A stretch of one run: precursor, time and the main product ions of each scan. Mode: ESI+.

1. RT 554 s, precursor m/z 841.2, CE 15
129.1 100
715.1 65
758.3 57
794.3 60
805.5 63
819.1 69
820.6 58
834.5 69
841.1 82
841.3 70

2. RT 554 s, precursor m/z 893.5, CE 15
824.5 42
840.0 43
867.5 42
881.2 88
882.0 49
883.3 43
893.2 40
893.6 82
893.6 100
893.8 57

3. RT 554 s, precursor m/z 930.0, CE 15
752.8 40
788.4 39
825.1 55
829.4 52
834.1 100
881.5 45
883.0 43
885.3 54
927.0 51
927.7 65

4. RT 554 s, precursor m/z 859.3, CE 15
86.1 49
136.1 52
171.4 67
794.3 100
794.5 62
829.0 45
833.8 40
843.3 39
845.4 62
856.5 42

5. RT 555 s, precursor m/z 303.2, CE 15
50.9 43
53.9 50
56.3 46
102.0 100
126.6 38
131.1 49
132.0 46
149.1 96
155.1 46
226.2 62

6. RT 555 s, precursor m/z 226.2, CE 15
57.0 8
72.0 10
85.1 6
86.1 5
91.1 5
99.0 7
123.5 42
143.9 10
190.5 100
210.4 22

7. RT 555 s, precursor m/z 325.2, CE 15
70.1 4
86.1 5
124.0 4
146.7 10
152.0 4
243.9 4
261.7 7
262.4 28
316.8 4
325.2 100

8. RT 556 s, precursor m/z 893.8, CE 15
777.7 81
813.7 100
813.8 64
869.8 60
883.7 62
889.7 59
891.5 72
891.9 65
893.5 88
894.1 62

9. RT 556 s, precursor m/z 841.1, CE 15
86.1 89
90.9 93
120.1 80
129.1 67
136.1 96
791.2 86
801.4 79
831.3 100
839.3 63
841.4 67

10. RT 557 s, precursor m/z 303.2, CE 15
72.0 21
81.1 14
85.1 19
95.1 25
102.0 100
131.1 39
132.0 37
149.1 50
172.2 26
226.2 76

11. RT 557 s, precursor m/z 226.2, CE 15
81.1 41
100.0 100
108.1 89
140.9 22
143.9 35
146.1 35
156.9 39
187.7 31

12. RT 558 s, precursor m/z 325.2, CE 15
89.1 12
121.0 4
125.0 4
180.9 4
192.9 5
209.1 4
219.1 5
233.1 5
238.9 4
325.2 100

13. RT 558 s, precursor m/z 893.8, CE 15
792.8 43
811.6 51
813.5 53
868.1 48
891.3 48
893.7 88
893.8 44
893.9 100
894.0 78
894.1 83

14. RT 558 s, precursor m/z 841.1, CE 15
52.4 100
84.1 55
129.1 39
713.8 36
781.9 36
794.3 37
800.2 50
807.7 50
824.5 48
826.5 71

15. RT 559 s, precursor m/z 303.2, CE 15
50.7 71
51.1 62
59.8 74
72.7 81
75.4 61
102.0 100
115.0 82
127.7 68
149.1 73
226.2 55

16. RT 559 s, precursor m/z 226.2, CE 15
53.1 23
71.5 27
88.9 25
96.9 37
100.0 36
102.0 38
125.9 29
161.9 62
169.9 29
203.0 100

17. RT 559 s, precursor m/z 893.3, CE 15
120.1 72
785.8 60
801.1 69
829.2 53
847.5 71
848.3 59
873.2 62
890.0 69
891.4 67
891.6 100

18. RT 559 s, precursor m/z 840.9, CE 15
120.1 52
129.1 87
136.1 52
158.6 78
717.9 59
807.3 100
807.7 56
821.1 84
837.2 68
839.1 56

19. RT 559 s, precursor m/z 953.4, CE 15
881.9 38
915.2 54
953.3 47
953.4 37
953.4 68
953.5 35
953.6 100
953.6 37
953.7 50
953.8 55

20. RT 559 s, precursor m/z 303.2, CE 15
72.0 16
95.1 24
102.0 100
114.0 12
131.1 45
132.0 17
149.1 92
155.1 50
172.2 24
226.2 67

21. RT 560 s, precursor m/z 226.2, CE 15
77.0 24
85.0 29
101.0 26
109.8 100
119.2 25
145.5 24
146.9 31
208.3 21
209.8 59
226.2 88

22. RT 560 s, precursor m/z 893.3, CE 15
86.1 44
803.3 70
816.3 38
834.3 60
880.7 40
882.2 37
887.6 56
890.9 38
893.1 48
893.1 100

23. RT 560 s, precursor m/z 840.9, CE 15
84.1 47
120.1 51
129.1 37
153.2 100
787.8 54
803.7 60
826.5 37
832.8 50
838.5 35
839.1 41

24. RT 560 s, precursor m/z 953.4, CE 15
853.8 53
878.9 62
934.2 56
951.0 94
953.2 50
953.3 100
953.3 49
953.4 64
953.6 49
953.6 96

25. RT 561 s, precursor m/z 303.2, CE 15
50.1 48
52.3 64
62.1 45
81.6 58
86.0 71
98.5 46
102.0 100
142.5 49
149.1 65
226.2 53

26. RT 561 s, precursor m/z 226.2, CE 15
53.3 8
61.7 78
95.0 36
95.0 5
95.1 7
95.9 100
95.9 3
102.6 7
184.0 9
199.6 7

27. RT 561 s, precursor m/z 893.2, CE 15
86.1 59
120.1 87
129.1 84
860.8 100
876.0 68
879.6 59
883.3 89
887.8 70
893.1 71
893.2 71

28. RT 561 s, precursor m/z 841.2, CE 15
84.1 42
120.1 53
129.1 100
700.4 53
717.6 45
770.0 63
827.9 46
836.3 75
841.3 42
841.4 52

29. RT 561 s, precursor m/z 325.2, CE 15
69.1 3
84.3 3
116.0 4
202.5 15
202.8 4
209.9 3
235.9 3
236.9 4
246.0 3
325.2 100

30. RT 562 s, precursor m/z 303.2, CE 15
72.0 39
95.1 29
102.0 100
131.1 42
132.0 47
149.1 96
155.1 46
172.2 26
184.2 20
226.2 85

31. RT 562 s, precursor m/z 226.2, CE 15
81.1 3
90.1 58
95.1 4
102.0 3
124.9 6
166.8 28
210.1 6
224.5 100
224.5 3
224.6 4

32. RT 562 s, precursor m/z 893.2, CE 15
129.1 85
763.7 63
793.0 61
876.0 66
882.0 85
884.4 64
890.3 100
891.0 74
891.7 63
893.0 87

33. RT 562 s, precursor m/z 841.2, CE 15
129.1 52
165.6 100
669.3 37
717.9 39
762.0 42
799.3 48
823.0 70
834.2 39
839.5 52
841.1 46

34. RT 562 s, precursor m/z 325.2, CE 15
136.9 2
136.9 2
146.0 5
163.0 4
179.0 3
203.9 2
217.9 5
244.7 5
287.8 4
325.2 100

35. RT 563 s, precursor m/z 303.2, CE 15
52.2 43
57.7 47
64.9 45
68.0 56
102.0 89
131.1 43
132.0 32
149.1 100
155.1 50
226.2 93

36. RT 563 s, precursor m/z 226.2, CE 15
51.1 56
89.2 51
130.7 79
133.9 40
136.1 63
170.1 100
178.1 35
195.7 65
198.2 37

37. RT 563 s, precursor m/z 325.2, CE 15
110.1 4
133.4 4
151.9 3
159.1 7
171.9 3
193.0 4
194.1 4
209.9 5
220.1 7
325.2 100

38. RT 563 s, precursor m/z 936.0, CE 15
129.1 51
156.2 53
882.1 100
911.7 46
922.2 86
928.5 54
933.1 58
933.5 47
933.6 54
936.4 85

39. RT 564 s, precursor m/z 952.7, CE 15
889.3 73
918.7 58
940.6 86
942.4 55
945.4 82
948.3 64
950.4 56
951.0 61
952.8 52
952.9 100

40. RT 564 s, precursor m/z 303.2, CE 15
72.0 40
78.0 22
81.1 20
95.1 39
102.0 90
131.1 39
132.0 27
149.1 69
155.1 51
226.2 100

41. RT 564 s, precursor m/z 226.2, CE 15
62.6 100
74.0 35
81.1 19
98.0 10
149.9 13
154.1 15

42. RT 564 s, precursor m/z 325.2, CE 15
132.1 2
154.7 3
155.9 3
171.1 2
174.9 2
198.6 2
240.3 3
271.2 3
285.2 3
325.2 100

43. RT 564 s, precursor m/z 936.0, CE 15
866.3 48
892.7 38
897.8 36
907.8 51
914.4 52
929.6 44
932.6 100
932.8 82
933.6 37
936.3 48

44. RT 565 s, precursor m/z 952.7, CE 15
129.1 48
854.3 59
883.4 48
927.3 48
929.5 67
935.5 87
936.6 49
941.9 55
951.0 100
953.0 48

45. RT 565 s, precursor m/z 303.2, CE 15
57.5 40
64.6 50
65.1 36
85.8 36
102.0 100
131.1 35
149.1 70
154.3 32
155.1 39
226.2 57

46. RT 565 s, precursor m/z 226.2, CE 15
81.4 29
82.1 12
91.1 31
96.1 12
163.9 17
172.2 12
173.3 9
194.8 100
223.7 8
226.2 10

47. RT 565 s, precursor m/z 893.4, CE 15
699.4 50
748.3 54
840.6 100
856.6 93
873.6 53
881.0 54
889.1 59
889.6 66
891.9 80
893.7 65

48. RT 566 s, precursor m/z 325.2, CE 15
81.1 2
129.1 40
161.8 2
164.9 3
172.9 4
182.9 2
199.9 2
209.9 2
227.9 2
325.2 100

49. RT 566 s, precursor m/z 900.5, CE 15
120.1 63
836.7 66
840.5 89
854.2 63
871.2 63
872.6 92
880.2 78
882.7 63
884.5 100
888.1 85

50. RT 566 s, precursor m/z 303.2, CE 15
80.5 45
95.1 27
102.0 100
131.1 57
132.0 32
149.1 90
155.1 26
172.2 19
184.2 15
226.2 68

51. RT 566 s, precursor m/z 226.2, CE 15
83.1 26
100.0 29
101.0 35
116.9 23
128.1 26
132.1 100
136.9 21
146.9 50
157.3 21
201.1 65

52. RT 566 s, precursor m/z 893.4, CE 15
86.1 47
129.1 57
877.0 53
888.7 64
888.8 80
890.5 59
890.7 49
891.0 100
891.2 59
893.3 47

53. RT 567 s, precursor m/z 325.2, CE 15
72.5 8
100.4 6
113.9 7
125.3 5
178.4 4
237.8 6
295.2 5
318.4 6
325.2 100
325.2 5

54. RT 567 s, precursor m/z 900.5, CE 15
753.5 100
801.9 56
820.1 55
836.9 70
847.4 66
857.3 100
862.0 57
871.0 52
872.7 63
900.7 71

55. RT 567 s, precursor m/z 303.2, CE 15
56.6 66
61.4 100
65.1 58
102.0 77
113.1 74
121.2 61
129.0 62
131.1 58
149.1 69
226.2 75

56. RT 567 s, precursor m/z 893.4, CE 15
86.1 74
129.1 77
782.7 77
814.3 93
852.8 79
878.1 100
890.5 93
891.8 72
893.1 97
893.6 72

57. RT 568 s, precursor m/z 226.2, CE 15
93.1 40
99.0 28
126.5 34
142.9 16
154.9 16
170.3 100
172.5 16
173.2 22
175.1 15
212.1 23

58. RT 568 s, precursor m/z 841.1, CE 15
86.1 48
129.1 100
517.5 58
641.6 46
836.0 94
836.6 52
838.6 46
839.3 49
839.4 47
841.0 71

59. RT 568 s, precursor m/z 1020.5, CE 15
823.5 59
852.6 79
923.6 54
935.3 81
1005.2 45
1010.2 54
1013.3 100
1015.3 75
1017.4 50
1020.5 50

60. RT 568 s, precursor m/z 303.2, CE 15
72.0 41
95.1 47
102.0 100
114.0 20
131.1 57
149.1 62
155.1 25
175.5 82
184.2 38
226.2 90

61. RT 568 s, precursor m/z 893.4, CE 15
86.1 71
119.6 59
842.8 59
855.5 70
872.7 72
875.5 100
878.8 71
890.7 77
891.8 88
893.3 90

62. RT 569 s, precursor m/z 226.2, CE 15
51.8 29
51.8 100
59.5 75
67.1 33
99.1 60
139.0 40
140.0 42
152.1 27
167.1 63
186.1 69

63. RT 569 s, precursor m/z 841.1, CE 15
120.1 69
129.1 100
625.7 61
707.9 59
728.2 81
832.6 63
837.5 59
841.2 77
841.5 71
841.5 76

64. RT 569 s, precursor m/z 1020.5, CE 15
972.6 52
985.6 51
1012.2 62
1017.3 68
1017.8 48
1018.7 71
1018.9 65
1020.4 55
1020.7 100
1020.7 55

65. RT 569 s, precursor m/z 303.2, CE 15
51.7 100
57.9 74
61.6 73
73.9 73
74.5 73
80.7 81
102.0 59
135.3 66
171.3 84
226.2 71

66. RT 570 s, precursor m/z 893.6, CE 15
813.9 91
857.0 87
869.0 70
873.4 90
883.7 63
888.6 66
890.8 100
891.5 69
893.2 64
893.8 63

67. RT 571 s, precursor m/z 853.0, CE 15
120.1 81
722.3 100
739.0 63
756.5 55
805.1 91
808.8 68
814.6 85
839.1 87
846.4 62
847.2 58

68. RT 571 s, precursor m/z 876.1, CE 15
701.7 64
768.3 64
788.7 82
823.0 78
824.9 72
828.3 81
835.2 62
856.8 80
863.6 100
870.3 71

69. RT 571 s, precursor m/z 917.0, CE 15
769.9 66
772.6 94
842.9 77
876.8 100
881.3 90
890.1 73
897.6 61
912.4 80
912.9 86
913.3 65

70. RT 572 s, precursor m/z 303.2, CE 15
72.0 52
81.1 59
95.1 34
102.0 68
114.0 32
131.1 26
149.1 100
184.2 50
185.2 27
226.2 53

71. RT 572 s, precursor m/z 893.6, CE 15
808.6 93
827.1 72
837.7 63
855.9 52
870.0 74
870.3 60
883.3 52
885.9 50
891.3 71
893.9 100

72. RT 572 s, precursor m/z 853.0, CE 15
84.1 100
756.0 69
772.4 53
772.8 67
792.7 63
828.3 61
830.7 71
836.5 71
848.5 58
850.2 85

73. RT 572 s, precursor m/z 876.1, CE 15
614.9 100
664.9 53
720.5 55
792.7 39
794.4 37
803.2 57
810.3 56
855.1 68
871.5 87
876.3 64

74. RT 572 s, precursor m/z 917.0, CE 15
120.1 65
723.0 65
833.6 81
836.8 71
864.0 81
864.2 78
867.4 73
881.0 80
893.9 92
911.0 100

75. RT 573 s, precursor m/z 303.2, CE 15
56.6 94
58.2 62
60.9 62
67.7 59
80.6 68
83.5 100
135.7 62
158.9 57
171.0 66
265.0 58

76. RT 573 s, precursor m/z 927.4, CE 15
190.9 81
656.9 49
757.4 53
817.3 63
817.9 45
824.9 47
885.7 50
889.5 100
902.2 41
910.2 40

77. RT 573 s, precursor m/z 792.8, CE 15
70.0 82
70.1 55
84.1 58
86.1 74
129.1 83
164.2 100
692.7 50
742.3 56
782.7 51
784.1 76

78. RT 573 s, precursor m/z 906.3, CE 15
120.1 49
752.2 63
790.4 71
839.4 48
849.1 69
865.4 48
896.1 100
901.7 100
906.0 56
906.5 62

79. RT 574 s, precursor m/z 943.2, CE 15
129.1 53
702.0 52
752.1 50
796.2 43
802.3 52
876.3 100
876.7 50
940.7 81
943.1 65
943.3 46

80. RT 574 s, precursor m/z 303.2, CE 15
72.0 9
85.1 9
102.0 46
113.5 10
131.1 14
149.1 30
155.1 10
184.2 15
226.2 35
273.2 100

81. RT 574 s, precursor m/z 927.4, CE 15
85.3 58
717.6 54
784.2 50
785.0 65
838.2 100
878.4 51
900.4 72
910.4 58
913.3 65
916.6 73

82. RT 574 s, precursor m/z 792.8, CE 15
70.1 41
86.1 46
120.1 40
129.1 70
382.0 39
699.4 49
766.2 63
769.7 44
784.5 52
785.3 100

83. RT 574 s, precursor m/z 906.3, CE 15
97.9 86
745.6 51
813.4 58
839.5 100
858.6 57
861.5 43
889.6 61
893.7 43
897.1 41
906.7 63

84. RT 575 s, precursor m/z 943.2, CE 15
683.9 32
784.2 31
813.4 26
815.9 28
865.5 100
877.4 41
890.5 30
893.8 30
909.7 54
943.4 31

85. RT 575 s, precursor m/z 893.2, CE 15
50.2 46
52.2 71
70.1 52
843.9 47
862.6 100
866.1 52
871.6 46
883.2 50
890.8 63
893.5 55

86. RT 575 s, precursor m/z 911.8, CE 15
120.1 36
739.6 35
862.3 40
882.4 38
888.1 36
890.1 53
899.4 33
901.9 43
908.5 100
912.2 39

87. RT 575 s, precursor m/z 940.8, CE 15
756.4 100
770.9 67
839.4 37
887.5 45
888.5 56
904.2 35
909.9 36
925.0 40
935.1 72
940.7 46

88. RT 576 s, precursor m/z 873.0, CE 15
168.1 100
564.9 100
623.7 58
702.2 86
803.4 95
840.0 61
858.2 63
867.4 72
867.7 80
872.6 64

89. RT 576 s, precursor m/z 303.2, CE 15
57.1 22
95.1 44
102.0 88
131.1 18
132.0 30
149.1 100
155.1 44
184.2 34
219.1 20
226.2 57

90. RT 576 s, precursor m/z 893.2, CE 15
136.1 78
278.0 58
862.4 69
881.8 100
883.0 58
884.9 88
889.2 70
891.1 67
892.9 66
893.3 62

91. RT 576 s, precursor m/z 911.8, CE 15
58.5 100
103.9 50
780.7 62
821.9 53
875.3 87
891.9 54
896.6 74
909.9 58
912.0 60
912.2 50

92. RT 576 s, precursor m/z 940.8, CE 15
164.4 100
738.8 33
792.3 44
813.5 36
817.7 35
851.1 39
912.0 35
937.5 57
940.5 35
941.1 35

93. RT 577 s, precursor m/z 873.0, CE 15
763.1 56
790.9 56
792.0 51
802.1 56
809.3 51
823.8 100
836.0 55
853.1 56
863.7 96
872.7 56

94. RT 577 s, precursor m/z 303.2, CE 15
102.0 24
102.0 100
115.0 21
131.1 36
132.0 34
149.1 59
155.1 60
172.2 25
226.2 54
273.6 19

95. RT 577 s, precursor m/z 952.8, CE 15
121.9 95
807.4 71
836.3 67
879.4 64
890.4 100
897.4 88
914.8 73
936.1 66
944.1 92
948.3 66

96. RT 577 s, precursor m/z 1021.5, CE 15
68.9 62
810.6 74
903.3 49
1009.8 55
1021.3 81
1021.4 84
1021.5 75
1021.5 100
1021.6 79
1021.8 87

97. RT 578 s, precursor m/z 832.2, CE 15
84.1 74
115.8 48
136.1 40
729.5 66
730.1 50
748.5 40
758.6 43
803.8 51
806.2 75
816.9 100

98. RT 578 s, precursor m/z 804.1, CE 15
224.2 66
643.9 52
662.6 52
712.4 61
724.7 88
738.9 55
753.0 99
757.7 100
784.5 82
804.2 75

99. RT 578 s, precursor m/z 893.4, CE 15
724.4 59
865.1 62
874.9 62
880.6 100
883.1 67
889.4 58
891.1 94
891.8 71
893.7 50
893.8 52

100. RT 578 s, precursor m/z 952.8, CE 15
843.7 63
844.9 52
912.3 65
921.3 66
926.7 60
928.6 50
934.0 53
939.0 80
939.5 100
952.9 73

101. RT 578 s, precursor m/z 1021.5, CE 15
871.1 39
1019.7 50
1021.3 49
1021.4 76
1021.4 84
1021.5 87
1021.5 48
1021.5 54
1021.7 100
1021.8 57

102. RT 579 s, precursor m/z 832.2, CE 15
120.1 37
732.4 38
746.7 28
752.9 37
767.7 43
807.8 36
822.2 31
824.0 100
828.4 29
829.6 35

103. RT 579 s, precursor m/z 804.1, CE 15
86.1 47
136.1 41
559.0 44
570.6 50
658.2 48
689.0 59
746.8 45
759.0 100
762.0 43
772.8 50

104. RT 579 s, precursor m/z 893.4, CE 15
807.6 62
810.2 62
868.2 66
874.0 81
876.4 63
876.7 69
888.2 95
888.7 75
890.3 100
891.1 93

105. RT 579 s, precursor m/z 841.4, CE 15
51.2 73
61.1 80
64.8 56
77.1 80
93.4 71
779.5 78
799.9 73
819.3 66
820.3 62
827.2 100

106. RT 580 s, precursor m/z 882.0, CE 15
184.8 99
756.6 38
768.0 50
784.7 100
815.6 52
823.8 39
827.8 52
865.2 58
868.3 40
877.0 47

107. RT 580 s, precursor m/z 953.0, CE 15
280.5 100
851.8 42
892.7 63
902.9 33
924.0 39
932.0 40
939.8 48
950.8 38
953.1 42
953.3 44

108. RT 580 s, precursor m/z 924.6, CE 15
153.7 81
477.4 65
798.8 97
808.7 53
817.8 43
864.3 52
870.7 67
901.4 100
912.9 49
925.0 69

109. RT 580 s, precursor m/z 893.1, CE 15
75.5 72
759.4 60
811.6 73
840.9 81
859.2 64
879.2 65
892.9 100
893.1 78
893.1 92
893.2 66

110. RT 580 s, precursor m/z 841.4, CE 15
86.1 45
735.6 100
797.8 49
798.1 53
813.0 44
814.2 77
821.2 45
823.6 44
841.4 51
841.5 55

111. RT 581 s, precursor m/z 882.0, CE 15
679.2 61
791.6 63
795.0 78
823.4 97
862.0 63
863.3 72
863.8 60
866.7 74
871.2 100
882.4 63

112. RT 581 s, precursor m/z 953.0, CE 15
866.7 27
877.5 32
924.3 25
929.2 25
932.5 47
941.8 29
950.9 32
951.4 32
953.2 100
953.3 37

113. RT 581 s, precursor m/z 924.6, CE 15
353.1 42
841.6 62
847.5 100
877.8 38
890.0 33
893.9 36
901.1 43
919.4 64
921.6 32
922.4 62

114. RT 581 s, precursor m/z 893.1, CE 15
720.0 63
795.0 36
839.9 37
859.1 38
870.7 37
873.3 30
877.6 31
883.1 100
892.8 36
893.2 35

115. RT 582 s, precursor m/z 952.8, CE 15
50.4 60
88.5 51
112.6 65
781.6 61
887.9 58
889.4 65
918.3 54
918.8 63
944.5 75
949.8 100

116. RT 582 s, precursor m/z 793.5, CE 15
129.1 42
561.7 40
642.3 39
731.4 49
735.5 40
769.1 53
773.7 58
782.8 52
791.0 42
793.2 100

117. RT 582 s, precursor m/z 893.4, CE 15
725.9 62
797.3 85
826.7 93
831.0 62
847.9 58
855.5 97
862.0 61
873.8 100
883.5 87
893.2 61

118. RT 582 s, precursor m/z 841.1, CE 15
136.8 100
737.8 33
818.2 42
826.8 42
828.7 32
833.4 54
838.3 43
838.6 40
838.6 53
841.5 37

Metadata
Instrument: Waters SYNAPT G2-S
